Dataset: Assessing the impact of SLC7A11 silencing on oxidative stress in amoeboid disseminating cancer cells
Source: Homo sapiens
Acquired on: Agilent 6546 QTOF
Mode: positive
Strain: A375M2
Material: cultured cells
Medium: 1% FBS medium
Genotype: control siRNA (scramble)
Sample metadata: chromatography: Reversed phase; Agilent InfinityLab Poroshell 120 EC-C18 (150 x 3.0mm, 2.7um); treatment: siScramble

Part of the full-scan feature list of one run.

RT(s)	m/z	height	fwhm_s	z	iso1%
339	818.690	3.0e3	16	-	-
339	401.866	3.0e3	44	-	-
339	1022.658	2.8e3	6	-	-
339	664.709	2.6e3	6	-	-
340	764.793	5.0e3	10	-	-
340	416.835	4.3e3	210	-	-
340	432.824	3.4e3	21	-	-
340	862.656	3.2e3	30	-	-
340	478.812	3.0e3	13	-	-
340	1038.633	2.9e3	13	-	-
340	664.730	2.8e3	4	-	-
340	398.887	2.7e3	29	-	-
341	225.903	4.4e3	12	-	-
341	375.904	4.3e3	68	-	-
341	518.788	3.1e3	10	-	-
341	409.853	3.0e3	51	-	-
342	846.714	3.4e3	14	-	-
342	956.718	2.6e3	59	-	-
343	616.812	3.2e3	12	-	-
344	742.808	4.2e3	51	-	-
344	550.881	3.8e3	38	-	-
344	890.656	3.5e3	41	-	-
344	884.642	2.9e3	28	-	-
344	302.901	2.8e3	11	-	-
345	944.007	3.1e3	17	-	-
346	786.774	4.9e3	26	-	-
346	198.919	4.1e3	14	-	-
346	202.933	3.0e3	85	-	-
346	648.774	2.8e3	19	-	-
347	572.859	4.8e3	157	-	-
347	594.840	4.7e3	119	-	-
347	332.858	4.3e3	71	-	-
347	376.841	3.6e3	17	-	-
347	994.664	2.9e3	11	-	-
348	808.748	4.3e3	56	-	-
349	224.886	7.3e3	97	-	-
349	462.842	5.0e3	116	-	-
349	420.837	2.8e3	13	-	-
349	246.945	2.7e3	22	-	-
350	321.872	6.1e3	76	-	-
